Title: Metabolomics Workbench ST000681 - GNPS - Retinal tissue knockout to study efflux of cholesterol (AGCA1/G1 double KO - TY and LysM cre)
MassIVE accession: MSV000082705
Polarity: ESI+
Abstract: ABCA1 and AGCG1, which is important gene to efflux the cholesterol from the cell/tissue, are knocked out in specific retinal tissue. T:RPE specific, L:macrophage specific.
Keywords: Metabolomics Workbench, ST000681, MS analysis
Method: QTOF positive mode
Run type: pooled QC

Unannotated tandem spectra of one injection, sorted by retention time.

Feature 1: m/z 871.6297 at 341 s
strong (>30%): 780.5573 852.5582
medium (5-30%): 669.4842 793.4824 794.5648 822.4844 829.5743 838.6110 871.6288
weak (<5%): 88.1121 184.0724 611.5392 647.5017 778.5364 822.5319 834.6035 852.6766

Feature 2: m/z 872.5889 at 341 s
strong (>30%): 780.5536 852.5536
medium (5-30%): 669.4892 793.4839 794.5592 838.6163
weak (<5%): 88.1123 89.0720 184.0727 611.5333 647.5079 778.5370 784.5778 793.5880 794.5902 822.4567 822.4923 822.5226 829.5411 829.5667 829.6685 834.5953 838.5825

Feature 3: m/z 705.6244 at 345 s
strong (>30%): 184.0723 185.0750
medium (5-30%): 186.0767 687.5725 703.3358
weak (<5%): 86.0966 124.9990

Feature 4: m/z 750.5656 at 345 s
strong (>30%): 184.0723 185.0754 705.5823 750.5650
medium (5-30%): 186.0768 687.5685
weak (<5%): 124.9986 703.5718

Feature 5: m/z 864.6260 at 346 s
strong (>30%): 806.5729 864.6294
medium (5-30%): 184.0722 750.5668 846.6229
weak (<5%): 264.2681 520.5131 521.5129 522.5159 705.5829

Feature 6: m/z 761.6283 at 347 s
strong (>30%): 703.5764
medium (5-30%): 184.0729 761.6251

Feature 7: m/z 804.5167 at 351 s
strong (>30%): 621.4866 745.4798 782.5736
medium (5-30%): 146.9814 184.0734 599.5027 746.5636
weak (<5%): 801.9863

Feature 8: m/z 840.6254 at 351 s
strong (>30%): 782.5693
medium (5-30%): 184.0732 804.5548 840.6230
weak (<5%): 621.4868 745.4796

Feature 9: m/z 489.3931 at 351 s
strong (>30%): 131.0844 177.0889 429.3700 489.3949
medium (5-30%): 83.0885 121.1067 123.1191 135.0860 135.1139 137.0989 137.1204 149.0941 151.0726 165.0878 165.1015 191.1417 205.1302 221.1576 233.1510 303.2365 331.2575 429.3463
weak (<5%): 57.0773 131.0987 137.0898 139.0826 205.1592 383.3664

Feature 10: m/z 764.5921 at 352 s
strong (>30%): 184.0736 706.5416 729.5941
medium (5-30%): 623.5052
weak (<5%): 124.9994 579.5352 711.5854 729.5203

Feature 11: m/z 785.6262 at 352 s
strong (>30%): 184.0732 768.5575
medium (5-30%): 185.0760 186.0769 706.5416 729.5898
weak (<5%): 764.5632 783.0789

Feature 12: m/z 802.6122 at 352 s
strong (>30%): 744.5563 785.5831
medium (5-30%): 184.0730 219.1744 768.5558
weak (<5%): 185.0761 186.0782 220.1772 619.4697 743.4648 782.5711
